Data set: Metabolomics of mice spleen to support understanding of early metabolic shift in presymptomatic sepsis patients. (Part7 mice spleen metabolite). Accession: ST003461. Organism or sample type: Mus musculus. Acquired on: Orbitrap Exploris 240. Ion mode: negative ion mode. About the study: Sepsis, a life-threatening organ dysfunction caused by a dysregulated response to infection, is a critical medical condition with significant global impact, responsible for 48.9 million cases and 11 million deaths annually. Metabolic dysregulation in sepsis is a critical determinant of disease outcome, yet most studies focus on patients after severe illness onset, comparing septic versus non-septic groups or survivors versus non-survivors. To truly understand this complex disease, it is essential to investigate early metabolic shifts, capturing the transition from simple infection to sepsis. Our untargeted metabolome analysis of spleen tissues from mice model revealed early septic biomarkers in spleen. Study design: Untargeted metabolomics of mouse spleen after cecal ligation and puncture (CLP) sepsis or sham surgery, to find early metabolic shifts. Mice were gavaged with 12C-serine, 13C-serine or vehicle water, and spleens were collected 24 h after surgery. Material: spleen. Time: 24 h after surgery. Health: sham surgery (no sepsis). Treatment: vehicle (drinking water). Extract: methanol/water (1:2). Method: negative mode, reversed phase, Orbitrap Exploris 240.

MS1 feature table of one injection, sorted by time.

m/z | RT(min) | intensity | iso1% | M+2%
496.790 | 9.60 | 4.5e4 | - | -
223.901 | 9.61 | 1.2e5 | - | -
705.410 | 9.61 | 5.9e4 | - | -
673.742 | 9.61 | 4.5e4 | - | -
417.849 | 9.61 | 4.5e4 | - | -
104.929 | 9.64 | 5.3e4 | - | -
604.793 | 9.64 | 5.0e4 | - | -
324.835 | 9.65 | 4.5e4 | - | -
219.951 | 9.66 | 1.0e5 | - | -
489.826 | 9.69 | 4.5e4 | - | -
102.933 | 9.72 | 7.4e4 | - | -
223.901 | 9.80 | 1.0e5 | - | -
342.854 | 9.80 | 4.4e4 | - | -
278.890 | 9.81 | 4.9e4 | - | -
312.836 | 9.84 | 4.9e4 | - | -
349.867 | 9.89 | 4.9e4 | - | -
223.901 | 9.93 | 1.3e5 | - | -
219.951 | 9.93 | 1.0e5 | - | -
606.039 | 9.99 | 3.5e5 | 48 | 36
596.010 | 9.99 | 2.1e5 | 48 | 63
224.909 | 9.99 | 4.7e4 | - | -
588.331 | 10.02 | 3.1e5 | 29 | -
102.934 | 10.02 | 7.8e4 | - | -
407.188 | 10.03 | 1.2e5 | 27 | -
223.901 | 10.03 | 9.5e4 | - | -
564.331 | 10.04 | 1.5e5 | 30 | -
390.098 | 10.04 | 6.1e4 | - | -
610.810 | 10.04 | 5.4e4 | - | -
424.178 | 10.04 | 4.9e4 | - | -
475.175 | 10.04 | 4.9e4 | - | -
155.897 | 10.04 | 4.5e4 | - | -
328.099 | 10.05 | 3.3e5 | 19 | -
341.076 | 10.05 | 1.0e5 | - | -
299.096 | 10.05 | 6.1e4 | - | -
318.070 | 10.05 | 5.3e4 | - | -
380.070 | 10.05 | 5.3e4 | - | -
390.873 | 10.05 | 4.8e4 | - | -
370.041 | 10.05 | 4.5e4 | - | -
223.901 | 10.11 | 1.2e5 | - | -
200.859 | 10.11 | 1.1e5 | - | -
201.867 | 10.11 | 6.6e4 | - | -
312.836 | 10.11 | 6.6e4 | - | -
171.947 | 10.11 | 6.0e4 | - | -
219.951 | 10.12 | 1.1e5 | - | -
102.934 | 10.12 | 9.2e4 | - | -
349.867 | 10.13 | 5.2e4 | - | -
209.919 | 10.17 | 5.1e4 | - | -
223.901 | 10.25 | 1.2e5 | - | -
285.853 | 10.26 | 4.8e4 | - | -
754.740 | 10.27 | 5.3e4 | - | -
219.951 | 10.30 | 1.0e5 | - | -
102.934 | 10.32 | 7.1e4 | - | -
175.962 | 10.34 | 5.5e4 | - | -
297.925 | 10.35 | 5.5e4 | - | -
223.902 | 10.38 | 1.1e5 | - | -
654.806 | 10.39 | 5.2e4 | - | -
201.867 | 10.43 | 5.0e4 | - | -
223.901 | 10.44 | 1.2e5 | - | -
145.923 | 10.44 | 1.0e5 | - | -
165.894 | 10.44 | 4.5e4 | - | -
219.951 | 10.45 | 9.8e4 | - | -
305.861 | 10.45 | 4.7e4 | - | -
464.164 | 10.46 | 4.6e4 | - | -
216.870 | 10.46 | 4.4e4 | - | -
425.258 | 10.47 | 2.7e5 | 27 | -
102.934 | 10.47 | 8.3e4 | - | -
219.951 | 10.51 | 9.1e4 | - | -
143.932 | 10.51 | 5.2e4 | - | -
119.033 | 10.51 | 4.6e4 | - | -
223.901 | 10.52 | 1.1e5 | - | -
357.922 | 10.53 | 4.6e4 | - | -
102.934 | 10.56 | 7.2e4 | - | -
469.285 | 10.59 | 1.6e5 | 33 | -
119.908 | 10.60 | 2.5e5 | - | -
241.914 | 10.60 | 5.8e4 | - | -
312.836 | 10.61 | 5.1e4 | - | -
544.819 | 10.61 | 4.7e4 | - | -
426.829 | 10.62 | 4.4e4 | - | -
102.934 | 10.66 | 8.9e4 | - | -
426.103 | 10.67 | 4.6e4 | - | -
529.803 | 10.68 | 1.8e5 | - | -
500.785 | 10.68 | 5.6e4 | - | -
219.846 | 10.68 | 5.2e4 | - | -
342.854 | 10.68 | 5.1e4 | - | -
102.934 | 10.69 | 9.9e4 | - | -
223.902 | 10.71 | 1.4e5 | - | -
309.857 | 10.71 | 4.7e4 | - | -
513.311 | 10.72 | 1.1e5 | - | -
385.163 | 10.77 | 6.1e4 | - | -
201.867 | 10.77 | 4.5e4 | - | -
212.921 | 10.78 | 6.6e4 | - | -
349.903 | 10.79 | 4.6e4 | - | -
321.211 | 10.82 | 7.5e4 | - | -
557.337 | 10.83 | 7.5e4 | - | -
104.929 | 10.84 | 4.9e4 | - | -
390.873 | 10.89 | 4.9e4 | - | -
312.836 | 10.94 | 5.2e4 | - | -
219.951 | 10.95 | 1.5e5 | - | -
667.704 | 10.95 | 4.7e4 | - | -
132.923 | 10.95 | 4.4e4 | - | -
191.932 | 10.99 | 5.2e4 | - | -
175.961 | 11.01 | 6.2e4 | - | -
289.895 | 11.02 | 4.4e4 | - | -
263.866 | 11.03 | 5.1e4 | - | -
200.859 | 11.11 | 1.3e5 | - | -
312.837 | 11.11 | 6.4e4 | - | -
235.827 | 11.11 | 4.7e4 | - | -
201.867 | 11.11 | 4.6e4 | - | -
102.934 | 11.12 | 8.1e4 | - | -
524.776 | 11.15 | 5.0e4 | - | -
199.887 | 11.16 | 4.7e4 | - | -
519.778 | 11.22 | 4.9e4 | - | -
372.901 | 11.25 | 4.5e4 | - | -
285.853 | 11.26 | 5.4e4 | - | -
235.827 | 11.26 | 5.2e4 | - | -
250.884 | 11.33 | 4.4e4 | - | -
184.890 | 11.36 | 4.6e4 | - | -
598.855 | 11.38 | 5.2e4 | - | -
223.951 | 11.45 | 4.9e4 | - | -
201.867 | 11.45 | 4.8e4 | - | -
312.837 | 11.45 | 4.6e4 | - | -
219.951 | 11.47 | 1.1e5 | - | -
406.862 | 11.47 | 6.0e4 | - | -
390.873 | 11.49 | 5.0e4 | - | -
102.934 | 11.50 | 8.3e4 | - | -
223.902 | 11.51 | 1.3e5 | - | -
380.922 | 11.58 | 4.9e4 | - | -
188.888 | 11.58 | 4.7e4 | - | -
102.934 | 11.59 | 7.3e4 | - | -
219.951 | 11.60 | 1.1e5 | - | -
212.921 | 11.64 | 5.0e4 | - | -
251.938 | 11.65 | 4.4e4 | - | -
339.233 | 11.67 | 4.9e4 | - | -
463.890 | 11.67 | 4.4e4 | - | -
673.742 | 11.72 | 4.5e4 | - | -
175.962 | 11.73 | 6.9e4 | - | -
680.058 | 11.75 | 8.8e4 | 50 | 39
670.030 | 11.76 | 5.6e4 | 48 | 61
312.837 | 11.76 | 4.6e4 | - | -
172.894 | 11.80 | 4.9e4 | - | -
349.867 | 11.91 | 4.9e4 | - | -
171.947 | 11.93 | 5.0e4 | - | -
271.874 | 11.93 | 4.8e4 | - | -
126.874 | 11.94 | 5.3e4 | - | -
219.951 | 11.95 | 1.2e5 | - | -
223.901 | 11.96 | 1.3e5 | - | -
102.934 | 11.99 | 7.9e4 | - | -
210.867 | 11.99 | 5.1e4 | - | -
284.878 | 12.09 | 4.7e4 | - | -
136.892 | 12.09 | 4.6e4 | - | -
174.952 | 12.09 | 4.6e4 | - | -
235.827 | 12.09 | 4.4e4 | - | -
183.856 | 12.11 | 1.0e5 | - | -
223.901 | 12.14 | 1.2e5 | - | -
754.740 | 12.14 | 5.0e4 | - | -
312.172 | 12.17 | 4.6e4 | - | -
201.867 | 12.27 | 5.4e4 | - | -
86.947 | 12.27 | 5.0e4 | - | -
202.929 | 12.27 | 4.8e4 | - | -
271.874 | 12.27 | 4.5e4 | - | -
223.902 | 12.28 | 1.3e5 | - | -
219.951 | 12.28 | 1.2e5 | - | -
102.934 | 12.29 | 7.7e4 | - | -
582.881 | 12.35 | 5.0e4 | - | -
263.866 | 12.37 | 4.7e4 | - | -
102.934 | 12.41 | 8.6e4 | - | -
474.193 | 12.43 | 6.0e4 | - | -
223.902 | 12.53 | 1.3e5 | - | -
212.921 | 12.54 | 5.5e4 | - | -
285.853 | 12.56 | 4.8e4 | - | -
219.951 | 12.59 | 1.2e5 | - | -
172.894 | 12.61 | 4.5e4 | - | -
181.908 | 12.65 | 4.5e4 | - | -
219.951 | 12.69 | 1.2e5 | - | -
619.767 | 12.70 | 5.2e4 | - | -
102.934 | 12.71 | 7.8e4 | - | -
519.778 | 12.73 | 4.6e4 | - | -
206.855 | 12.75 | 4.8e4 | - | -
324.835 | 12.75 | 4.6e4 | - | -
259.872 | 12.76 | 5.4e4 | - | -
176.949 | 12.76 | 4.5e4 | - | -
223.899 | 12.81 | 1.0e5 | - | -
188.888 | 12.83 | 5.3e4 | - | -
209.919 | 12.84 | 4.8e4 | - | -
223.902 | 12.85 | 1.2e5 | - | -
462.878 | 12.85 | 7.9e4 | - | -
324.908 | 12.87 | 4.9e4 | - | -
219.951 | 12.89 | 1.4e5 | - | -
102.934 | 12.89 | 7.6e4 | - | -
793.691 | 12.90 | 5.0e4 | - | -
87.925 | 12.93 | 5.1e4 | - | -
130.984 | 12.94 | 5.0e4 | - | -
598.854 | 12.94 | 4.4e4 | - | -
223.902 | 12.96 | 1.3e5 | - | -
463.891 | 12.98 | 4.7e4 | - | -
474.781 | 12.98 | 4.6e4 | - | -
474.192 | 13.00 | 9.3e4 | - | -
747.692 | 13.00 | 5.5e4 | - | -
454.135 | 13.01 | 2.2e5 | 29 | 64
464.164 | 13.01 | 2.0e5 | 28 | 33
